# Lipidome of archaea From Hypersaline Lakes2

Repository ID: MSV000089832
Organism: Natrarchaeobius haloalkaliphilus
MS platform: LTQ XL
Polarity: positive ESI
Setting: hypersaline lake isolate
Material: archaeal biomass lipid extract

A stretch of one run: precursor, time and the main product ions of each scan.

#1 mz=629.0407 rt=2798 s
m/z       rel_int
502.952   100.00
503.592   34.23
355.947   31.37
377.992   27.12
607.141   26.93
221.270   24.76
585.201   18.38
251.737   16.50
273.742   15.58
400.064   14.75

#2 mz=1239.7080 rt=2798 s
m/z       rel_int
987.781   100.00
749.629   76.46
705.566   62.79
441.294   58.59
1195.886  55.37
385.389   49.58
617.392   47.97
887.860   39.67
925.743   37.18
1196.870  36.08

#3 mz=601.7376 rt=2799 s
m/z       rel_int
593.006   100.00
593.704   39.75
591.868   17.02
480.836   13.96
481.580   12.45
406.352   9.94
591.011   7.51
583.287   6.99
584.390   5.82
549.206   5.32

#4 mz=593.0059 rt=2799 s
m/z       rel_int
481.046   100.00
341.883   35.03
221.093   23.05
363.982   22.72
458.833   18.92
177.150   16.52
133.170   15.11
273.751   14.84
319.887   13.32
207.890   13.17

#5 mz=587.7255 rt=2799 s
m/z       rel_int
579.145   100.00
481.109   17.29
541.026   10.17
580.028   5.53
569.137   5.06
349.962   4.96
371.973   3.70
570.233   3.55
273.844   3.38
535.205   3.37

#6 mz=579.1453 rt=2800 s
m/z       rel_int
481.058   100.00
349.915   27.12
557.160   24.23
251.764   22.12
327.905   22.09
472.479   21.34
535.298   16.67
229.805   14.56
221.192   13.44
273.841   12.82

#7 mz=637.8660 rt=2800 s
m/z       rel_int
629.209   100.00
502.889   18.65
503.528   11.84
628.503   10.49
356.014   7.24
585.188   7.22
607.219   7.14
630.167   6.63
399.873   5.71
251.803   5.27

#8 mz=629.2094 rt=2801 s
m/z       rel_int
502.968   100.00
355.887   28.66
584.966   21.31
377.752   20.20
606.871   18.23
221.173   18.08
229.871   17.25
494.652   15.41
385.220   13.61
273.783   11.73

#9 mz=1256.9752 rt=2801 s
m/z       rel_int
1239.805  100.00
1240.891  53.22
1239.071  11.35
385.293   5.65
1237.881  5.13
341.382   4.71
353.349   4.29
617.471   4.10
987.683   3.98
441.410   3.89

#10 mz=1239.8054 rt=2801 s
m/z       rel_int
1195.890  100.00
1151.777  75.05
353.237   73.39
705.518   72.75
1196.983  69.82
385.335   64.40
661.625   62.89
485.151   56.88
793.738   52.83
309.282   46.12

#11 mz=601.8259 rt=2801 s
m/z       rel_int
593.227   100.00
592.400   22.56
481.128   15.16
591.173   12.66
406.322   11.74
594.131   10.29
583.797   5.23
582.875   4.82
363.964   4.49
341.939   4.04

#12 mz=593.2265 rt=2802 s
m/z       rel_int
481.057   100.00
341.875   31.10
459.022   26.71
221.186   22.33
549.029   21.79
251.731   20.17
273.825   17.81
570.858   16.00
363.861   15.31
265.254   12.35

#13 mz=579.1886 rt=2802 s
m/z       rel_int
481.081   100.00
557.135   24.74
349.983   24.39
535.154   24.10
327.897   23.52
472.415   18.79
221.230   16.98
371.886   16.70
273.722   15.78
251.747   15.08

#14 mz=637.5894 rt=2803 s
m/z       rel_int
628.960   100.00
503.054   50.93
629.648   44.48
377.968   10.82
399.952   9.50
607.299   9.23
585.225   8.80
273.740   8.51
229.828   7.36
295.803   7.25

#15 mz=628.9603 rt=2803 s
m/z       rel_int
502.820   100.00
355.950   46.80
251.780   38.99
494.509   31.49
607.080   26.42
385.396   23.95
341.407   22.44
295.739   22.28
177.197   20.39
265.249   19.14

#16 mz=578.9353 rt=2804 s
m/z       rel_int
481.035   100.00
327.721   25.95
349.787   21.61
472.500   18.91
221.121   13.78
482.033   13.04
534.916   12.57
305.987   11.11
556.950   11.09
329.370   10.82

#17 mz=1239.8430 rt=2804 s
m/z       rel_int
987.817   100.00
353.339   79.49
485.476   73.97
793.450   67.09
309.275   66.70
385.143   66.55
1150.564  62.99
617.860   58.15
649.508   55.86
441.228   54.49

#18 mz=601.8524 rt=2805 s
m/z       rel_int
593.194   100.00
481.083   16.97
592.180   15.60
591.183   15.59
594.151   8.50
406.404   8.23
583.155   6.23
584.244   4.53
549.221   4.39
363.847   4.33

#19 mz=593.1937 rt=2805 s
m/z       rel_int
480.966   100.00
459.161   29.61
549.132   24.04
341.857   23.77
472.311   17.53
571.226   16.31
319.708   15.89
385.812   15.89
582.359   15.86
265.276   15.38

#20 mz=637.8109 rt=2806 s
m/z       rel_int
629.123   100.00
503.102   29.52
628.010   10.57
356.036   8.23
377.988   6.85
630.160   6.07
606.946   4.98
504.040   4.69
385.254   4.65
251.861   4.38

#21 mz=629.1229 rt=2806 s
m/z       rel_int
502.836   100.00
229.779   28.59
221.090   27.03
251.840   24.29
355.731   20.19
377.829   16.22
607.019   13.31
177.181   12.92
133.100   12.70
494.295   12.59

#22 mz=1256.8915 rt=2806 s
m/z       rel_int
1239.856  100.00
1240.910  66.46
1239.204  35.67
1237.812  19.53
385.310   6.76
661.579   5.83
397.247   5.80
353.422   5.67
341.315   5.67
485.320   5.31

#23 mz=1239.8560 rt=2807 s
m/z       rel_int
1151.823  100.00
705.527   68.95
441.367   48.80
1195.899  48.61
385.332   45.73
987.942   41.67
265.289   37.77
617.418   37.48
309.354   36.57
341.172   35.35

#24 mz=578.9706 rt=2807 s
m/z       rel_int
481.024   100.00
327.793   26.17
305.867   19.13
349.938   17.24
472.330   16.41
534.922   14.75
273.727   14.69
251.830   13.23
221.228   12.88
329.280   12.55

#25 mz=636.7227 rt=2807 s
m/z       rel_int
629.076   100.00
502.895   63.18
503.574   30.98
627.902   21.52
356.059   20.80
607.188   20.48
378.077   18.05
251.732   17.83
584.932   16.87
494.421   15.66

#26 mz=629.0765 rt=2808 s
m/z       rel_int
502.833   100.00
503.461   32.08
355.767   30.05
494.359   26.42
584.103   22.79
606.955   20.75
221.204   20.52
385.361   20.13
295.758   18.98
273.890   17.46

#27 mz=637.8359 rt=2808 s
m/z       rel_int
629.041   100.00
629.712   55.42
503.133   42.72
628.239   38.09
356.114   9.73
607.120   9.59
399.972   9.06
585.058   8.97
377.933   8.65
504.151   7.81

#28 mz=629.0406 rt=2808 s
m/z       rel_int
503.024   100.00
355.908   25.78
221.162   24.73
585.133   23.08
494.479   20.31
377.824   16.49
229.776   15.71
399.957   14.31
207.801   12.40
606.981   12.18

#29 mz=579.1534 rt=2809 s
m/z       rel_int
481.035   100.00
327.858   28.93
349.844   28.78
251.746   23.94
221.223   19.96
305.827   18.44
472.292   15.14
177.162   13.22
329.199   12.82
534.887   12.60

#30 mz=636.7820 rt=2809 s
m/z       rel_int
503.146   100.00
629.188   91.55
628.272   59.96
356.008   27.27
378.018   24.83
585.142   20.13
273.900   19.23
400.106   15.08
295.697   14.37
221.217   14.34

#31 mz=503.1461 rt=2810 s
m/z       rel_int
494.549   100.00
480.857   44.82
229.859   27.91
265.262   21.40
495.539   21.19
459.062   15.54
207.780   14.50
221.162   13.90
472.548   11.51
450.074   11.50

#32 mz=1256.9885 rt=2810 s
m/z       rel_int
1239.937  100.00
1240.839  48.78
1237.849  37.94
1239.094  29.91
309.149   7.89
385.389   6.55
353.309   5.66
573.392   5.54
485.423   5.29
397.277   5.09

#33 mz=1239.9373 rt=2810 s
m/z       rel_int
1195.920  100.00
793.629   81.59
529.396   75.59
1151.823  74.12
837.597   73.34
309.329   69.82
987.599   66.06
768.125   62.94
441.257   58.54
705.568   57.42

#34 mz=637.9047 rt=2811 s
m/z       rel_int
629.111   100.00
503.067   27.56
627.964   23.07
630.109   8.07
399.967   5.65
584.774   5.25
251.767   4.82
378.045   4.41
607.001   3.89
355.974   3.31

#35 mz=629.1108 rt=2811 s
m/z       rel_int
503.066   100.00
377.789   25.34
221.196   17.11
333.863   15.03
400.016   14.33
606.799   14.28
243.293   12.33
177.231   12.04
585.015   11.45
207.823   8.86

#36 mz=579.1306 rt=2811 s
m/z       rel_int
481.003   100.00
327.853   27.29
349.847   24.66
305.923   15.62
372.009   15.00
221.249   13.61
273.779   13.55
556.989   10.86
177.092   10.84
534.868   9.70

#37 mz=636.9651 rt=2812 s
m/z       rel_int
503.150   100.00
628.229   71.92
629.007   61.08
629.658   24.72
378.049   17.18
251.743   16.71
399.695   15.41
585.233   14.31
607.327   12.24
221.272   10.40

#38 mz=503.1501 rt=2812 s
m/z       rel_int
494.598   100.00
229.851   30.32
295.926   22.40
243.271   16.17
221.203   14.11
273.740   13.70
480.967   12.89
458.929   9.80
251.818   9.73
472.650   8.95

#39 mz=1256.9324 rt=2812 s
m/z       rel_int
1239.857  100.00
1237.903  71.88
1240.818  55.18
1239.002  43.73
441.389   7.34
353.275   6.97
661.384   6.96
385.288   6.85
617.433   6.45
397.223   6.37

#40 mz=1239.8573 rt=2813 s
m/z       rel_int
987.805   100.00
309.276   89.79
837.518   85.35
617.386   78.03
1193.873  72.80
573.469   67.04
353.337   62.94
749.574   56.35
485.501   56.01
1149.835  53.61

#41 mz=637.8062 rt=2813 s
m/z       rel_int
629.225   100.00
628.221   69.82
502.865   23.16
503.602   16.93
585.305   7.76
630.212   7.51
355.952   6.85
251.877   5.91
378.059   5.71
229.785   5.61

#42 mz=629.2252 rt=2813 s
m/z       rel_int
503.057   100.00
221.230   16.42
273.794   14.60
585.191   14.22
606.977   13.89
177.190   11.91
494.292   11.35
356.040   10.94
354.986   10.13
584.343   8.91

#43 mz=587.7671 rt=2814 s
m/z       rel_int
578.998   100.00
579.642   48.93
481.094   29.13
482.065   6.56
350.012   6.11
372.012   5.85
327.969   5.26
535.134   5.17
273.836   4.74
295.955   3.68

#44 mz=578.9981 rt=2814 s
m/z       rel_int
481.021   100.00
327.931   23.07
350.009   22.89
251.728   20.70
472.311   19.67
305.870   19.09
535.153   18.73
221.246   15.03
329.157   14.39
371.826   13.10

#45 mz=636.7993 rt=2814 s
m/z       rel_int
628.149   100.00
503.110   86.33
629.171   77.10
251.853   19.56
273.796   18.80
584.954   13.77
295.679   12.19
355.724   12.07
377.709   11.83
221.255   11.56

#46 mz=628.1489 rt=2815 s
m/z       rel_int
503.097   100.00
494.501   23.69
354.823   20.18
221.166   16.91
273.899   15.56
355.842   13.24
177.117   12.98
585.144   12.52
606.079   12.29
399.002   10.41

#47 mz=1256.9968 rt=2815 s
m/z       rel_int
1239.892  100.00
1237.808  92.58
1240.878  59.81
1238.808  58.69
529.466   8.51
309.340   7.93
485.337   7.91
353.226   6.98
987.718   6.88
573.453   6.87

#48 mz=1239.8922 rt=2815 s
m/z       rel_int
309.314   100.00
617.506   84.52
661.397   84.33
337.302   80.22
383.360   78.37
353.334   78.12
441.307   74.71
793.644   68.65
705.515   68.02
485.389   67.33

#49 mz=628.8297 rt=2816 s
m/z       rel_int
502.904   100.00
503.595   38.13
229.740   26.95
494.481   22.20
251.756   19.93
584.841   19.02
221.197   16.15
295.676   15.62
355.832   14.89
584.015   14.44

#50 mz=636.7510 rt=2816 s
m/z       rel_int
628.191   100.00
503.105   66.80
629.166   38.35
585.188   12.77
295.861   11.28
377.762   11.06
273.776   10.24
229.811   8.89
355.705   8.46
503.991   8.07

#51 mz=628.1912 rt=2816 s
m/z       rel_int
502.877   100.00
221.243   25.39
584.255   24.32
503.514   21.79
295.704   20.24
354.865   17.59
494.433   15.83
229.761   15.08
606.076   14.53
199.174   13.46

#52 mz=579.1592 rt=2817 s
m/z       rel_int
480.851   100.00
327.885   37.82
472.399   36.33
251.769   30.96
481.537   23.97
556.918   22.45
305.923   20.84
229.798   19.91
535.134   18.66
329.237   17.69

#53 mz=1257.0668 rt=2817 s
m/z       rel_int
1237.949  100.00
1239.853  99.41
1238.890  66.80
1240.859  39.99
1237.328  9.20
353.434   7.58
617.370   7.25
441.372   6.84
309.264   6.64
573.437   6.42

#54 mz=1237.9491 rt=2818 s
m/z       rel_int
529.461   100.00
1149.718  92.29
1193.705  83.06
485.417   73.44
617.478   65.62
441.248   64.99
691.585   56.59
793.516   53.81
987.576   48.22
1043.845  47.29

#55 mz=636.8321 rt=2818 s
m/z       rel_int
628.001   100.00
628.780   92.29
502.959   46.41
503.587   31.64
273.811   14.40
251.823   12.52
629.612   11.69
221.245   11.39
585.293   11.27
378.062   10.96

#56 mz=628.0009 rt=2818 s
m/z       rel_int
503.026   100.00
221.156   18.64
583.917   13.68
399.197   12.82
494.452   11.49
295.686   9.89
606.274   9.70
354.832   8.95
383.309   7.92
317.878   7.23

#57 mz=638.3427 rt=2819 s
m/z       rel_int
628.855   100.00
627.986   81.20
629.679   24.90
502.873   15.66
503.612   12.08
251.852   4.17
229.765   3.68
221.169   3.55
494.422   3.40
585.001   3.38

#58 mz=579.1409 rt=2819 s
m/z       rel_int
480.999   100.00
557.058   28.88
535.066   27.39
349.930   26.90
327.690   26.56
221.273   26.15
472.536   21.90
273.744   18.91
371.863   16.09
305.851   15.31

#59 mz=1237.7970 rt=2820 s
m/z       rel_int
1193.927  100.00
573.301   65.14
485.188   52.15
353.319   51.03
530.629   42.68
339.418   39.43
397.308   34.62
987.744   30.44
309.136   29.47
1149.831  28.25

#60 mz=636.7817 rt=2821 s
m/z       rel_int
628.187   100.00
503.101   40.01
629.160   20.29
584.142   6.80
295.848   6.70
377.698   6.70
585.146   5.55
504.095   5.14
606.149   5.13
400.057   4.61
